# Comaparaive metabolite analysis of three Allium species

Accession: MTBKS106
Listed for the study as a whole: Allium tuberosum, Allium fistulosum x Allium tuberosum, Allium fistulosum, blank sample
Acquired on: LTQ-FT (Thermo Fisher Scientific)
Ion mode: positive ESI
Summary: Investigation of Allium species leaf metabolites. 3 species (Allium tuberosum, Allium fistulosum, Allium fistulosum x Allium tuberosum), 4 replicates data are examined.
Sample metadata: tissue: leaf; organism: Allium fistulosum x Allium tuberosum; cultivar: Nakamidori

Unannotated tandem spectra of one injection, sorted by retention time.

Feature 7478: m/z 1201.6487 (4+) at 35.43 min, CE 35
{386.1168, 23}
{637.4487, 28}
{644.3040, 11}
{720.4735, 12}
{776.3657, 14}
{1006.5193, 21}
{1022.8513, 16}
{1037.1138, 26}
{1060.4792, 18}
{1066.5068, 33}
{1083.3750, 100}
{1086.6392, 10}
{1098.3094, 18}
{1157.6572, 24}
{1170.9556, 18}
{1171.8320, 44}
{1173.2531, 14}
{1181.8483, 56}
{1182.7323, 42}
{1245.2642, 46}
{1673.9618, 24}
{1981.6615, 13}

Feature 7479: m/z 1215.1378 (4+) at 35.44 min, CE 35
{544.2875, 17}
{1167.7928, 14}
{1183.3877, 13}
{1184.3278, 14}
{1287.2827, 15}
{1295.4131, 12}
{1296.2710, 17}
{1308.6128, 16}
{1309.7783, 14}
{1369.6420, 25}
{1453.3990, 15}
{1454.5088, 15}
{1462.5511, 45}
{1463.3506, 56}
{1477.2208, 13}
{1483.6725, 31}
{1519.3834, 22}
{1611.7504, 13}
{1677.3033, 15}
{1766.4167, 36}
{1774.7590, 58}
{1775.5817, 100}

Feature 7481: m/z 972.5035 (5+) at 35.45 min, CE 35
{595.2073, 29}
{595.9790, 33}
{601.4090, 29}
{654.9987, 32}
{707.1729, 38}
{753.0895, 26}
{902.0387, 29}
{949.0139, 34}
{1108.1199, 29}
{1108.7661, 27}
{1112.7976, 51}
{1132.0554, 41}
{1132.7544, 41}
{1167.3787, 51}
{1168.1656, 50}
{1196.8740, 30}
{1267.8386, 35}
{1295.9928, 94}
{1296.9420, 93}
{1370.4270, 72}
{1462.5189, 52}
{1463.3463, 100}

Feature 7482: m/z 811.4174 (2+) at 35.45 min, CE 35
{665.8140, 7}
{666.4279, 7}
{679.9071, 34}
{680.5331, 29}
{681.4551, 4}
{722.7110, 15}
{727.6970, 4}
{736.5804, 100}
{737.4942, 22}
{788.1025, 24}
{792.7777, 4}
{793.4036, 6}
{801.7139, 6}
{994.5071, 5}
{995.5135, 4}
{1065.4363, 6}
{1066.5227, 6}
{1164.6273, 19}
{1165.6304, 11}
{1166.5562, 4}
{1221.5310, 7}
{1222.5831, 5}

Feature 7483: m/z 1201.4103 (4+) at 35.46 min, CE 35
{645.9178, 50}
{940.3685, 43}
{969.1614, 80}
{1023.4189, 33}
{1040.4226, 38}
{1093.8000, 59}
{1139.1565, 96}
{1245.2173, 92}
{1255.7163, 61}
{1314.3853, 35}
{1375.6398, 57}
{1422.4583, 37}
{1423.2504, 36}
{1455.2037, 83}
{1459.1859, 33}
{1460.4622, 100}
{1465.4989, 60}
{1485.5621, 76}
{1492.5441, 39}
{1560.5106, 37}
{1666.3528, 39}
{1747.6613, 39}

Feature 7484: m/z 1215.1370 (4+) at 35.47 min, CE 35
{1166.8079, 14}
{1287.7875, 16}
{1296.3948, 23}
{1308.4869, 17}
{1326.1876, 15}
{1369.7325, 18}
{1370.6195, 17}
{1454.0859, 17}
{1462.3760, 42}
{1463.1938, 55}
{1463.8577, 20}
{1483.2875, 15}
{1519.4305, 25}
{1520.0901, 16}
{1569.7520, 19}
{1570.4708, 19}
{1620.3296, 23}
{1766.2836, 21}
{1767.0559, 16}
{1774.7015, 70}
{1775.5336, 100}
{1776.3888, 14}

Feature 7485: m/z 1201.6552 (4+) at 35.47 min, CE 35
{528.3455, 18}
{597.2156, 11}
{626.6146, 15}
{630.3815, 30}
{738.2823, 14}
{763.4777, 12}
{811.5175, 42}
{857.3594, 21}
{996.3905, 11}
{1021.5013, 12}
{1028.8267, 18}
{1050.3679, 15}
{1110.3231, 27}
{1120.0637, 27}
{1127.5371, 33}
{1155.7056, 100}
{1170.7360, 13}
{1181.0657, 12}
{1363.5006, 26}
{1387.0836, 22}
{1518.6843, 22}
{1554.1497, 12}

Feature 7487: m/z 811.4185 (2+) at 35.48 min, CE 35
{308.1930, 3}
{439.1727, 2}
{666.0909, 12}
{679.8577, 27}
{680.5394, 25}
{722.7341, 16}
{727.7094, 3}
{736.5792, 100}
{737.4731, 18}
{787.8528, 10}
{788.6231, 10}
{793.3221, 8}
{794.1249, 4}
{801.7395, 4}
{994.5222, 4}
{1065.5417, 6}
{1066.5654, 4}
{1164.4910, 16}
{1165.5399, 11}
{1166.6094, 3}
{1221.5842, 6}
{1222.6782, 4}

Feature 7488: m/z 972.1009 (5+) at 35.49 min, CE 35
{595.4170, 25}
{601.4232, 19}
{639.1685, 36}
{707.2958, 32}
{753.1442, 36}
{901.4371, 21}
{902.0737, 24}
{949.2383, 29}
{1108.6678, 23}
{1113.1019, 26}
{1131.9561, 36}
{1132.7361, 31}
{1167.7865, 48}
{1168.6138, 19}
{1183.7551, 21}
{1196.7965, 22}
{1296.1019, 36}
{1296.9156, 100}
{1369.8209, 48}
{1370.7002, 41}
{1462.5386, 22}
{1463.4449, 68}

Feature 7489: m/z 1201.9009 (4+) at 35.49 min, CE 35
{381.2306, 38}
{576.5488, 76}
{629.4954, 26}
{727.1002, 34}
{752.4595, 43}
{898.2230, 27}
{973.5636, 50}
{982.0242, 31}
{1066.5035, 49}
{1163.4683, 34}
{1171.4025, 45}
{1174.9526, 57}
{1183.8807, 81}
{1186.4375, 75}
{1187.4827, 31}
{1326.1747, 76}
{1331.3335, 31}
{1352.9382, 36}
{1404.8477, 76}
{1433.4115, 100}
{1526.8760, 64}
{1611.3387, 35}

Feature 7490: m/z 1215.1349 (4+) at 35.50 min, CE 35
{431.1636, 13}
{637.0281, 15}
{882.2885, 13}
{1094.0430, 12}
{1167.5859, 12}
{1174.2280, 23}
{1183.9326, 12}
{1308.6921, 16}
{1361.4127, 12}
{1369.9230, 25}
{1454.1370, 19}
{1462.6984, 54}
{1463.4664, 48}
{1483.2887, 26}
{1519.9038, 21}
{1570.4495, 21}
{1612.1617, 12}
{1677.4088, 18}
{1766.2625, 25}
{1767.0878, 16}
{1774.9944, 100}
{1775.9856, 89}

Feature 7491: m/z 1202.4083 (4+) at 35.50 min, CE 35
{644.1926, 10}
{822.9521, 10}
{1022.5100, 11}
{1040.2397, 11}
{1069.2777, 13}
{1081.6400, 14}
{1124.5118, 12}
{1160.5326, 23}
{1243.8073, 14}
{1255.5549, 75}
{1262.4172, 14}
{1291.1687, 11}
{1320.6002, 11}
{1375.2832, 15}
{1387.6946, 36}
{1416.6578, 35}
{1437.7615, 11}
{1460.0614, 23}
{1465.7631, 100}
{1749.2469, 12}
{1882.8982, 13}
{1883.6400, 12}

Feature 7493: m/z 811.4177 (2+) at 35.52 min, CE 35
{666.0643, 24}
{666.9203, 7}
{679.8691, 56}
{680.7377, 39}
{722.6522, 25}
{723.5720, 6}
{728.1078, 7}
{736.2863, 95}
{737.0084, 100}
{737.9481, 7}
{788.1519, 32}
{789.0344, 5}
{793.2090, 12}
{794.2309, 7}
{801.8084, 14}
{994.4905, 6}
{1065.4478, 9}
{1066.4819, 5}
{1164.5366, 29}
{1165.5389, 17}
{1166.5626, 5}
{1221.5459, 10}

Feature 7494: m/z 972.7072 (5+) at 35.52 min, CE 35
{595.5810, 30}
{601.3746, 20}
{638.9007, 19}
{707.3046, 28}
{901.4048, 24}
{902.1448, 19}
{949.1627, 29}
{1108.6499, 26}
{1113.0316, 38}
{1132.2085, 52}
{1167.3896, 31}
{1168.1797, 36}
{1184.1582, 22}
{1224.2104, 17}
{1296.3693, 100}
{1297.2479, 29}
{1369.4575, 19}
{1370.1190, 34}
{1370.8419, 33}
{1462.6245, 29}
{1463.3070, 50}
{1464.0676, 28}

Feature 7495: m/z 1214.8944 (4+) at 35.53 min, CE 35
{544.1650, 17}
{882.2262, 17}
{1184.2888, 14}
{1296.8806, 30}
{1308.6556, 21}
{1369.8695, 25}
{1406.1067, 15}
{1453.6024, 14}
{1454.3551, 24}
{1462.5122, 30}
{1463.4095, 100}
{1483.4988, 15}
{1519.1753, 20}
{1519.9453, 22}
{1569.8169, 15}
{1612.1312, 14}
{1621.0839, 33}
{1766.5680, 27}
{1767.3182, 14}
{1775.0719, 88}
{1775.8422, 59}
{1776.6459, 24}

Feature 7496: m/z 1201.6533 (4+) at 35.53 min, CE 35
{504.6014, 64}
{636.9078, 58}
{738.3799, 50}
{857.8639, 37}
{937.1919, 74}
{1022.5150, 49}
{1024.9080, 38}
{1081.7646, 54}
{1104.7683, 100}
{1106.8550, 76}
{1141.2543, 63}
{1145.7764, 51}
{1174.0366, 77}
{1184.3492, 37}
{1186.2288, 71}
{1303.1521, 47}
{1343.5000, 55}
{1416.6514, 39}
{1465.2484, 50}
{1542.7532, 36}
{1683.0327, 80}
{1883.1741, 53}

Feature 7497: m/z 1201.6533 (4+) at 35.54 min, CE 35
{733.2638, 56}
{832.2419, 21}
{885.5603, 18}
{1022.7764, 17}
{1088.0931, 58}
{1106.1787, 44}
{1108.5305, 7}
{1116.1694, 86}
{1144.2415, 74}
{1149.6196, 31}
{1154.5586, 29}
{1172.4449, 27}
{1344.0974, 12}
{1354.9037, 58}
{1435.5684, 50}
{1488.2544, 74}
{1496.8461, 82}
{1531.7523, 100}
{1694.9006, 56}
{1707.1926, 93}

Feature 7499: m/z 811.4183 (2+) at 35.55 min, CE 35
{308.1470, 3}
{666.0510, 11}
{666.8489, 3}
{680.0491, 48}
{681.0475, 11}
{722.5907, 12}
{723.6049, 4}
{727.7307, 4}
{736.5884, 100}
{737.4976, 18}
{788.1570, 19}
{789.1262, 4}
{793.2259, 9}
{794.0609, 4}
{801.6335, 6}
{994.4686, 3}
{1065.5796, 7}
{1066.5363, 3}
{1164.5226, 19}
{1165.6646, 10}
{1221.5723, 5}
{1222.5913, 6}

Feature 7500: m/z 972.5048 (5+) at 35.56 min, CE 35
{595.3719, 29}
{601.4527, 25}
{639.0567, 37}
{655.0755, 28}
{707.1911, 32}
{753.1345, 38}
{901.4930, 46}
{949.1876, 31}
{1108.3009, 41}
{1113.1138, 31}
{1132.0088, 52}
{1132.7830, 44}
{1167.5134, 32}
{1168.3030, 48}
{1183.7189, 25}
{1296.0349, 79}
{1296.7900, 100}
{1369.8269, 82}
{1370.7010, 38}
{1462.6367, 57}
{1463.2557, 45}
{1463.8705, 38}

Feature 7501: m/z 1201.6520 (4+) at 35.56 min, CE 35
{522.7560, 30}
{548.5073, 32}
{711.5806, 52}
{743.6925, 58}
{843.6531, 31}
{958.4846, 70}
{1007.7886, 64}
{1023.4318, 31}
{1026.4937, 30}
{1097.3071, 39}
{1147.8882, 62}
{1151.3673, 70}
{1152.0997, 72}
{1172.8167, 55}
{1184.6639, 59}
{1254.3328, 42}
{1460.3351, 100}
{1533.7335, 37}
{1542.7249, 72}
{1543.7671, 90}
{1730.6090, 24}
{1794.8739, 31}

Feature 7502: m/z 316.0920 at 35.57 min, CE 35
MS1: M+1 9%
{144.1697, 8}
{166.1884, 6}
{208.0567, 20}
{212.2335, 17}
{248.0512, 9}
{249.9949, 22}
{260.2508, 7}
{261.0128, 39}
{262.2506, 9}
{263.0732, 8}
{269.2313, 28}
{272.2105, 27}
{273.1859, 41}
{273.9558, 12}
{275.1339, 13}
{276.7388, 6}
{280.2064, 66}
{287.9932, 28}
{294.8943, 7}
{297.2203, 38}
{298.2842, 100}
{299.8813, 8}

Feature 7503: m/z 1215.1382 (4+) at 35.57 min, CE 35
{544.2386, 16}
{1167.9535, 15}
{1177.7520, 19}
{1183.8970, 15}
{1287.0469, 14}
{1296.0767, 19}
{1308.6714, 26}
{1369.1395, 14}
{1369.9470, 24}
{1453.5602, 27}
{1462.5376, 100}
{1463.3734, 29}
{1483.2563, 28}
{1519.5228, 38}
{1620.6349, 37}
{1677.3212, 20}
{1756.7675, 16}
{1765.7467, 37}
{1766.7247, 26}
{1774.0853, 23}
{1774.7723, 87}
{1775.4294, 79}

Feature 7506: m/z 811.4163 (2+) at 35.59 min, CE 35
{665.9464, 19}
{666.9078, 11}
{680.0582, 90}
{681.1234, 14}
{722.8049, 23}
{727.7546, 8}
{736.2812, 100}
{737.0305, 98}
{737.9142, 7}
{788.1213, 33}
{789.0639, 7}
{793.1838, 12}
{793.8332, 6}
{801.6913, 9}
{994.5178, 6}
{1065.4137, 12}
{1066.5029, 6}
{1164.5712, 25}
{1165.5403, 19}
{1166.5930, 6}
{1221.5612, 10}
{1222.5605, 7}

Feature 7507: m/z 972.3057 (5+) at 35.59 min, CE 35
{595.4464, 54}
{601.4847, 21}
{639.0374, 28}
{707.3066, 49}
{809.5511, 21}
{901.6456, 52}
{949.0526, 34}
{1108.4172, 28}
{1112.7026, 35}
{1132.2736, 69}
{1133.0498, 28}
{1167.5320, 22}
{1168.3107, 53}
{1183.9150, 22}
{1196.8435, 21}
{1295.9421, 71}
{1296.8054, 100}
{1297.6119, 27}
{1369.9880, 62}
{1370.6827, 32}
{1462.8734, 75}
{1463.6328, 60}

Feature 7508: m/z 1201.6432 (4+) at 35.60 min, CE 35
{632.4199, 83}
{641.0099, 35}
{708.2115, 36}
{887.3240, 37}
{945.8610, 30}
{1031.2039, 35}
{1050.6792, 30}
{1119.2148, 33}
{1144.5137, 28}
{1157.4707, 100}
{1165.8993, 38}
{1167.0547, 33}
{1169.0626, 27}
{1178.7914, 31}
{1183.5809, 53}
{1244.5635, 43}
{1308.7867, 39}
{1436.2096, 36}
{1464.7794, 46}
{1503.1195, 32}
{1650.3300, 41}
{1741.2063, 33}

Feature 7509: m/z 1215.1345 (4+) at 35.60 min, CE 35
{1173.7501, 14}
{1183.6504, 23}
{1296.2842, 36}
{1308.6428, 26}
{1325.9775, 16}
{1369.5828, 22}
{1370.4922, 24}
{1405.2841, 17}
{1454.0726, 30}
{1462.5822, 27}
{1463.4934, 71}
{1477.0886, 15}
{1519.3170, 23}
{1519.9972, 17}
{1570.3969, 21}
{1620.5668, 40}
{1757.6862, 14}
{1766.0675, 26}
{1767.0593, 17}
{1774.7328, 55}
{1775.5214, 100}
{1776.4548, 17}

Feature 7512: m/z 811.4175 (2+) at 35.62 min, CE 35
{308.2104, 3}
{665.8640, 8}
{666.5482, 8}
{680.1012, 41}
{681.0406, 10}
{722.6369, 11}
{728.0216, 3}
{736.5744, 100}
{737.4817, 18}
{788.0801, 18}
{788.9043, 4}
{793.1812, 6}
{794.1894, 6}
{801.8162, 9}
{994.4387, 4}
{1065.5015, 8}
{1066.5461, 5}
{1164.5945, 15}
{1165.5920, 10}
{1166.7427, 3}
{1221.5428, 6}
{1222.5527, 4}

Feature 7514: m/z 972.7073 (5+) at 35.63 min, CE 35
{595.4899, 51}
{601.7525, 35}
{638.8795, 39}
{639.6483, 27}
{707.0970, 52}
{753.1140, 49}
{901.2683, 41}
{1060.6954, 30}
{1108.6888, 34}
{1112.8995, 49}
{1131.7925, 38}
{1132.4485, 64}
{1133.2017, 37}
{1167.8015, 81}
{1168.7642, 27}
{1196.9360, 28}
{1296.0175, 87}
{1296.7483, 100}
{1369.4633, 40}
{1370.3313, 76}
{1462.7111, 60}
{1463.4493, 97}

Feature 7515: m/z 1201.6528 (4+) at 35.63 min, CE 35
{950.2228, 19}
{972.4186, 19}
{1022.5264, 16}
{1064.8032, 28}
{1134.1902, 30}
{1168.9824, 23}
{1187.2336, 27}
{1293.6848, 17}
{1308.3058, 22}
{1387.7305, 34}
{1435.5009, 18}
{1436.8932, 15}
{1453.5419, 33}
{1459.0428, 20}
{1459.9935, 34}
{1465.7423, 100}
{1493.0315, 16}
{1544.2990, 22}
{1748.9592, 40}
{1809.1389, 14}
{1867.0472, 20}
{1878.3788, 19}

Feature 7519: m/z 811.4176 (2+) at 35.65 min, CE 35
{308.1861, 2}
{665.9893, 11}
{680.0739, 45}
{680.9781, 9}
{722.6914, 15}
{727.6849, 5}
{728.5726, 3}
{736.5717, 100}
{737.4601, 16}
{788.0906, 14}
{789.0372, 5}
{793.1934, 7}
{794.0395, 4}
{801.7463, 7}
{994.4167, 4}
{1065.4757, 8}
{1066.5259, 4}
{1164.5557, 16}
{1165.5533, 11}
{1166.5653, 3}
{1221.5530, 6}
{1222.6025, 6}

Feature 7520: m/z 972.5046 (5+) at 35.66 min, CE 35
{595.4047, 38}
{601.6154, 32}
{639.1457, 48}
{707.0134, 27}
{753.0643, 26}
{901.6653, 48}
{1108.3730, 37}
{1112.7751, 38}
{1131.9125, 52}
{1132.5657, 46}
{1167.3776, 30}
{1168.0424, 42}
{1183.6482, 21}
{1197.2593, 20}
{1287.2369, 23}
{1295.6028, 22}
{1296.4139, 100}
{1297.2960, 39}
{1369.5707, 43}
{1370.2867, 69}
{1462.5922, 47}
{1463.3728, 74}

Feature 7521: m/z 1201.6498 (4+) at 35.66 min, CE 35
{662.4243, 31}
{798.1793, 77}
{879.1090, 39}
{967.4749, 88}
{969.6741, 44}
{1013.4736, 85}
{1023.3763, 30}
{1049.7649, 33}
{1060.4861, 98}
{1139.5259, 38}
{1146.1460, 34}
{1169.4957, 68}
{1183.9203, 100}
{1243.9930, 83}
{1349.9954, 28}
{1459.6555, 86}
{1504.9513, 27}
{1542.6669, 27}
{1623.8419, 32}
{1796.2189, 32}
{1831.2811, 29}
{1871.0372, 51}

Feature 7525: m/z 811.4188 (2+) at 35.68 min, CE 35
{308.2673, 2}
{666.0585, 14}
{666.9706, 3}
{680.0840, 46}
{680.9943, 9}
{722.6435, 15}
{727.5732, 4}
{736.5778, 100}
{737.5098, 19}
{788.1198, 18}
{789.0846, 5}
{793.1752, 7}
{794.1371, 4}
{801.7941, 7}
{994.4908, 3}
{1065.4666, 5}
{1066.5472, 4}
{1164.5573, 18}
{1165.6010, 10}
{1166.6426, 3}
{1221.4966, 5}
{1222.5182, 6}

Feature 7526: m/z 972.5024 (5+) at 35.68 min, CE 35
{595.5273, 38}
{601.3930, 24}
{639.1636, 47}
{707.6889, 41}
{901.6681, 25}
{948.9175, 24}
{955.1121, 29}
{1047.0789, 24}
{1108.2855, 28}
{1112.8108, 66}
{1132.2135, 99}
{1167.4985, 43}
{1168.2893, 47}
{1196.6334, 24}
{1268.4338, 31}
{1296.0022, 63}
{1296.7411, 100}
{1369.5026, 38}
{1370.2758, 86}
{1454.1233, 24}
{1462.9459, 64}
{1463.6898, 30}

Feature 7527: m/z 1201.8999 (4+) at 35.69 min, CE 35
{589.9147, 94}
{613.5455, 56}
{747.1161, 89}
{773.4944, 62}
{780.7773, 56}
{797.1252, 74}
{876.7383, 49}
{913.7465, 50}
{960.1512, 87}
{994.4843, 83}
{1024.6426, 76}
{1052.4515, 48}
{1166.5363, 55}
{1169.5603, 83}
{1183.6174, 57}
{1432.8864, 100}
{1435.7159, 96}
{1474.7441, 88}
{1517.8795, 82}
{1757.4457, 96}
{1782.2234, 41}
{1954.3973, 100}

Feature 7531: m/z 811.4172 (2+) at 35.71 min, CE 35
{665.8125, 7}
{666.4852, 8}
{680.0961, 57}
{681.0311, 11}
{722.6153, 11}
{727.5557, 3}
{736.5742, 100}
{737.4212, 17}
{738.0676, 3}
{788.1959, 19}
{789.0526, 5}
{793.2038, 7}
{794.1629, 5}
{801.7077, 7}
{994.4517, 4}
{1065.5085, 9}
{1066.5854, 4}
{1164.5524, 18}
{1165.5410, 10}
{1166.6033, 3}
{1221.5370, 8}
{1222.6191, 4}

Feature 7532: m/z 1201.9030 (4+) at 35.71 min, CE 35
{431.4017, 47}
{496.4173, 29}
{646.9592, 32}
{855.2334, 62}
{868.8704, 27}
{953.7368, 38}
{988.9673, 34}
{1038.9828, 27}
{1089.4846, 38}
{1111.4657, 71}
{1129.0359, 65}
{1162.5692, 77}
{1170.5696, 50}
{1173.7063, 27}
{1187.3230, 93}
{1323.9010, 100}
{1343.0646, 28}
{1366.8195, 39}
{1427.5104, 74}
{1505.1489, 33}
{1641.1804, 32}
{1748.5831, 46}

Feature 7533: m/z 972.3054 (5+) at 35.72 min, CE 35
{595.4066, 32}
{601.5490, 38}
{639.2420, 32}
{707.1702, 22}
{753.1791, 26}
{892.5829, 19}
{902.0377, 20}
{949.1898, 35}
{1054.3024, 20}
{1071.5571, 20}
{1108.4369, 27}
{1112.7887, 34}
{1132.2190, 59}
{1167.7147, 76}
{1196.7715, 33}
{1287.4994, 21}
{1296.3383, 100}
{1297.1725, 46}
{1369.4160, 45}
{1370.2513, 64}
{1462.9896, 75}
{1463.7673, 29}

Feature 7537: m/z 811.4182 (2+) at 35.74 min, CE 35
{308.1484, 3}
{666.0583, 13}
{680.0847, 46}
{681.0157, 8}
{722.6439, 14}
{723.4467, 2}
{727.7447, 3}
{736.6116, 100}
{737.4556, 18}
{787.8353, 9}
{788.6282, 13}
{793.1935, 7}
{794.0536, 3}
{801.6862, 7}
{994.4893, 4}
{1065.4860, 8}
{1066.5829, 4}
{1164.5603, 15}
{1165.6277, 10}
{1166.6603, 3}
{1221.5215, 6}
{1222.6130, 4}

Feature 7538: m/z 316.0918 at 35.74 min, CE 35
{150.9644, 7}
{166.8327, 6}
{223.1559, 8}
{224.1930, 6}
{231.1450, 5}
{233.1997, 10}
{260.9786, 49}
{263.1144, 10}
{268.2157, 19}
{269.2939, 10}
{270.2630, 5}
{272.9886, 9}
{278.8531, 12}
{288.1068, 11}
{288.7538, 13}
{292.8669, 10}
{297.3140, 45}
{298.2385, 100}
{299.3498, 6}
{301.3022, 4}
{308.0957, 7}
{312.8944, 7}

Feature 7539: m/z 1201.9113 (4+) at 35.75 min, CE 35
{663.8273, 31}
{910.6024, 50}
{1006.9829, 26}
{1021.4502, 24}
{1022.5450, 30}
{1040.3391, 43}
{1051.1621, 67}
{1071.6439, 33}
{1103.1412, 25}
{1149.9025, 40}
{1163.2317, 27}
{1166.6127, 37}
{1177.3531, 37}
{1183.6116, 68}
{1264.7637, 30}
{1357.7587, 36}
{1387.6666, 100}
{1437.7196, 30}
{1459.9531, 50}
{1467.0090, 28}
{1570.3751, 40}
{1700.5872, 47}

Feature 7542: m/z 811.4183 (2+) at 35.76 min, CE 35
{666.0872, 19}
{667.0418, 5}
{679.7972, 39}
{680.5350, 50}
{722.5791, 21}
{723.4476, 6}
{728.0895, 7}
{736.3325, 100}
{737.0809, 89}
{788.0563, 27}
{789.0142, 7}
{793.4105, 11}
{801.3259, 5}
{801.9402, 6}
{994.4258, 6}
{1065.5203, 13}
{1066.5343, 7}
{1164.5522, 26}
{1165.5747, 16}
{1166.5944, 5}
{1221.5475, 12}
{1222.5289, 6}

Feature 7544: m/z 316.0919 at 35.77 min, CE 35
{167.1925, 13}
{177.1972, 23}
{193.1436, 28}
{208.2645, 14}
{212.1776, 14}
{218.8434, 14}
{231.1379, 22}
{260.9993, 100}
{262.8052, 20}
{266.3279, 17}
{269.7142, 15}
{272.9916, 85}
{279.1816, 25}
{280.1235, 38}
{282.7799, 34}
{288.3200, 20}
{298.3504, 77}
{301.3624, 17}
{304.7006, 17}
{306.1879, 43}
{307.0469, 21}
{308.2521, 48}

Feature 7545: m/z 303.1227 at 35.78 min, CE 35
{127.9010, 1}
{165.1318, 7}
{181.2005, 2}
{183.2153, 1}
{185.1259, 17}
{187.0685, 17}
{189.1664, 2}
{201.0396, 2}
{212.1547, 35}
{229.1225, 1}
{242.0628, 5}
{243.0948, 4}
{245.1284, 100}
{259.0994, 9}
{260.1531, 4}
{263.0807, 7}
{266.1670, 2}
{274.2414, 1}
{274.9320, 3}
{279.7813, 4}
{285.2940, 3}
{287.0054, 2}

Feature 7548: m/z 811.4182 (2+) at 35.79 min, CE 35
{666.1021, 10}
{667.0362, 3}
{679.8416, 28}
{680.4847, 29}
{722.5668, 12}
{723.4839, 3}
{728.1580, 3}
{736.5960, 100}
{737.5316, 14}
{788.1075, 18}
{788.9807, 4}
{792.7034, 4}
{793.5880, 10}
{802.1234, 5}
{994.5175, 4}
{1065.4319, 6}
{1066.4763, 3}
{1164.5372, 17}
{1165.5823, 10}
{1166.5510, 3}
{1221.5405, 6}
{1222.5527, 5}

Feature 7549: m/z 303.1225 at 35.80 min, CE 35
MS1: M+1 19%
{114.8573, 2}
{121.0474, 5}
{165.1374, 32}
{183.0004, 6}
{185.1390, 21}
{187.0713, 25}
{188.9040, 3}
{201.0584, 4}
{204.0359, 2}
{205.2010, 3}
{212.2539, 18}
{243.1729, 2}
{245.1992, 100}
{247.1086, 7}
{259.1664, 11}
{260.0592, 2}
{262.0219, 4}
{262.9385, 10}
{275.0716, 2}
{284.0708, 2}
{285.0908, 6}
{286.7653, 3}

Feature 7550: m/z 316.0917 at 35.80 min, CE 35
{127.1673, 8}
{212.2657, 31}
{217.8883, 6}
{226.2604, 9}
{227.9134, 10}
{242.1143, 24}
{245.1070, 9}
{255.1353, 7}
{260.1661, 21}
{261.0240, 37}
{264.2384, 7}
{268.8516, 14}
{273.1730, 35}
{274.8717, 19}
{279.1205, 33}
{280.2969, 67}
{284.3062, 13}
{288.3154, 38}
{298.2914, 100}
{300.6801, 10}
{307.1137, 19}
{309.2365, 26}

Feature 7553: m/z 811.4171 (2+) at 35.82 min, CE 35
{308.1923, 3}
{665.8559, 7}
{666.5403, 6}
{680.0903, 47}
{681.0533, 8}
{722.6341, 12}
{723.5476, 4}
{727.8383, 4}
{736.5616, 100}
{737.4835, 18}
{788.0906, 19}
{793.2198, 7}
{794.0326, 4}
{801.6321, 6}
{994.4611, 3}
{1065.4731, 6}
{1066.5245, 4}
{1164.5564, 16}
{1165.5631, 9}
{1166.5398, 3}
{1221.5864, 7}
{1222.6439, 5}

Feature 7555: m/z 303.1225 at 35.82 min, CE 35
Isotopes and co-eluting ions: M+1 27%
{114.8862, 1}
{121.0572, 9}
{129.0807, 2}
{165.0947, 100}
{183.0663, 20}
{185.0350, 10}
{187.0736, 13}
{189.0749, 3}
{201.1238, 1}
{213.0768, 2}
{243.0959, 3}
{245.0709, 60}
{247.0522, 2}
{256.1766, 2}
{259.0377, 4}
{261.7674, 3}
{262.9093, 7}
{284.3519, 2}
{285.2938, 2}

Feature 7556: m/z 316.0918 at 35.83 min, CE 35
{113.8487, 7}
{207.1294, 8}
{212.2370, 12}
{213.8254, 18}
{225.7997, 9}
{242.2595, 54}
{247.2585, 7}
{252.3052, 10}
{259.0682, 11}
{260.1860, 20}
{261.0802, 54}
{270.2413, 18}
{273.1018, 21}
{274.1086, 19}
{274.8942, 21}
{282.1461, 13}
{288.2125, 18}
{288.8767, 9}
{297.2696, 100}
{300.1035, 14}
{301.3247, 7}
{308.0192, 9}

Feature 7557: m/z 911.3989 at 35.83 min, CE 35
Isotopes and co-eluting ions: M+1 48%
{340.2176, 43}
{526.3240, 32}
{600.6553, 31}
{685.0182, 35}
{705.4470, 96}
{744.6432, 40}
{749.6524, 33}
{773.2145, 33}
{779.5501, 34}
{794.7086, 31}
{811.0440, 58}
{815.8022, 29}
{839.1882, 28}
{847.6668, 100}
{864.6550, 37}
{876.1166, 35}
{877.2128, 81}
{879.8656, 27}
{882.8699, 66}
{892.7629, 67}
{896.2802, 84}
{902.7206, 72}

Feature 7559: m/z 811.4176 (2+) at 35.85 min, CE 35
{308.2544, 3}
{665.8756, 10}
{666.5849, 7}
{680.0930, 47}
{681.0079, 9}
{722.3814, 7}
{723.1036, 9}
{727.6518, 5}
{736.5665, 100}
{737.4976, 18}
{787.8799, 8}
{788.6241, 14}
{793.1976, 9}
{793.9927, 4}
{801.6955, 8}
{994.3524, 4}
{1065.4331, 7}
{1066.5068, 4}
{1164.4844, 16}
{1165.5649, 11}
{1221.5715, 7}
{1222.5398, 4}

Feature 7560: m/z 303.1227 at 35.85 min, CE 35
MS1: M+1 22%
{121.1265, 8}
{128.9836, 2}
{130.9111, 1}
{165.0927, 69}
{183.1977, 13}
{185.1302, 18}
{187.0597, 15}
{188.9944, 2}
{201.1329, 3}
{229.1183, 3}
{243.1401, 2}
{245.1735, 100}
{246.9696, 5}
{259.0399, 4}
{260.1459, 2}
{261.0869, 2}
{262.2672, 6}
{262.9940, 6}
{271.9622, 2}
{275.7021, 2}
{287.0108, 3}
{288.9311, 2}

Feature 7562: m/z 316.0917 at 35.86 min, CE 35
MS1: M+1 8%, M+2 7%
{151.0311, 5}
{176.0870, 3}
{213.2626, 5}
{214.0513, 6}
{231.1535, 4}
{237.1290, 4}
{258.9939, 3}
{261.0151, 22}
{268.2284, 9}
{270.2267, 4}
{273.3158, 11}
{280.1617, 16}
{282.9850, 5}
{285.2225, 4}
{287.1777, 9}
{288.2459, 9}
{289.1077, 4}
{295.8716, 14}
{297.2491, 24}
{298.3482, 100}
{300.1415, 4}
{308.1460, 10}

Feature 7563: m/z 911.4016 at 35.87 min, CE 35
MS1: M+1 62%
{363.2229, 42}
{560.3597, 45}
{581.7198, 39}
{619.3469, 53}
{678.4717, 71}
{687.5137, 44}
{720.3543, 60}
{744.3151, 55}
{764.9276, 83}
{766.9092, 53}
{778.8904, 52}
{817.2236, 86}
{829.6333, 97}
{831.2266, 54}
{832.6127, 35}
{837.9678, 40}
{849.8621, 36}
{852.5497, 45}
{867.6452, 35}
{871.4368, 41}
{887.0798, 54}
{893.4139, 100}

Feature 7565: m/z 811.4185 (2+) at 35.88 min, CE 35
{666.2218, 26}
{680.0744, 83}
{680.9511, 17}
{722.6228, 22}
{723.6104, 8}
{727.9308, 12}
{736.3083, 94}
{737.0195, 100}
{737.9746, 8}
{788.1105, 30}
{789.0281, 8}
{793.1199, 11}
{794.0034, 9}
{801.6144, 10}
{994.4406, 6}
{1065.4413, 14}
{1066.5471, 9}
{1164.4945, 29}
{1165.5076, 19}
{1166.5688, 5}
{1221.5978, 11}
{1222.6428, 7}

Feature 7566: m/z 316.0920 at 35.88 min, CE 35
{115.8613, 3}
{134.0520, 4}
{188.1876, 3}
{204.1151, 6}
{210.2244, 5}
{212.2159, 15}
{230.9721, 3}
{236.9557, 3}
{243.2890, 3}
{260.9949, 15}
{273.2356, 9}
{275.0823, 7}
{279.2263, 5}
{280.3484, 45}
{288.1784, 3}
{288.8763, 4}
{295.2361, 3}
{295.8680, 4}
{297.2726, 22}
{298.2758, 100}
{302.1177, 3}
{307.8799, 6}

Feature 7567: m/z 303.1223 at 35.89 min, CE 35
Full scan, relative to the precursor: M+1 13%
{115.0151, 2}
{129.0432, 3}
{185.0471, 13}
{187.0771, 21}
{189.0292, 8}
{201.1795, 3}
{204.9008, 2}
{227.1800, 2}
{231.1809, 1}
{239.0393, 2}
{243.0241, 2}
{245.1710, 100}
{247.1564, 7}
{258.9122, 15}
{262.2744, 7}
{263.0343, 8}
{271.3239, 3}
{278.1293, 2}
{284.1261, 3}
{285.0258, 2}
{285.9914, 4}
{287.1300, 1}

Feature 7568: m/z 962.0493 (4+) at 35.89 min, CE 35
{360.0404, 8}
{473.0750, 13}
{572.0800, 9}
{817.4199, 8}
{846.3372, 16}
{879.4042, 38}
{917.0021, 26}
{941.7114, 17}
{1003.8005, 30}
{1037.4807, 23}
{1040.1958, 7}
{1085.7649, 10}
{1091.8950, 100}
{1094.8429, 13}
{1096.0580, 17}
{1118.3120, 12}
{1119.0161, 7}
{1124.8888, 74}
{1162.4929, 15}
{1163.2697, 7}
{1209.2817, 10}
{1255.3674, 6}

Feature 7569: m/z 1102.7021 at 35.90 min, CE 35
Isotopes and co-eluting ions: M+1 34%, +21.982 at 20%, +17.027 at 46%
{339.2447, 9}
{485.3230, 26}
{486.2667, 20}
{504.1975, 4}
{598.3807, 3}
{607.2549, 8}
{608.3074, 8}
{632.2991, 5}
{647.3137, 33}
{648.3622, 24}
{665.2264, 100}
{666.2556, 67}
{746.3248, 5}
{859.2964, 3}
{874.3043, 4}
{891.4318, 9}
{892.4829, 13}
{971.5466, 6}
{1043.4420, 14}
{1044.4510, 17}
{1083.5847, 20}
{1084.6771, 31}

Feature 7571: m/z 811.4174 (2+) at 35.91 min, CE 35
{308.2766, 3}
{665.8389, 9}
{666.5772, 7}
{679.7824, 25}
{680.5132, 31}
{722.6563, 12}
{723.4810, 3}
{727.9393, 3}
{736.5407, 100}
{737.4874, 21}
{788.1696, 18}
{793.3401, 7}
{794.3100, 3}
{801.7744, 7}
{994.4031, 4}
{1065.4465, 7}
{1066.4939, 4}
{1164.5654, 15}
{1165.5729, 11}
{1166.5339, 4}
{1221.5739, 7}
{1222.5669, 4}

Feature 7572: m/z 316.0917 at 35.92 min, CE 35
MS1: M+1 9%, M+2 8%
{148.0420, 7}
{152.1280, 2}
{159.2015, 2}
{242.2878, 25}
{247.7271, 2}
{250.2147, 14}
{254.2031, 6}
{261.0329, 23}
{262.1543, 9}
{268.3011, 4}
{270.2475, 7}
{271.7643, 3}
{273.3428, 3}
{276.8481, 3}
{279.2830, 4}
{284.0684, 3}
{286.1832, 2}
{297.3580, 27}
{298.3396, 100}
{301.2734, 3}
{303.7984, 2}
{307.0048, 3}

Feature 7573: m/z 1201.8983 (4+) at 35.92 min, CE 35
{860.0660, 18}
{864.1305, 14}
{958.0024, 18}
{1022.1929, 26}
{1040.5493, 27}
{1054.3230, 20}
{1113.3148, 28}
{1133.4469, 25}
{1155.3352, 13}
{1183.7882, 25}
{1184.4470, 15}
{1249.0378, 45}
{1254.9626, 28}
{1350.3522, 29}
{1380.7238, 18}
{1386.9669, 51}
{1387.9406, 14}
{1416.2257, 100}
{1450.0187, 26}
{1459.0377, 26}
{1465.1941, 85}
{1883.0789, 36}
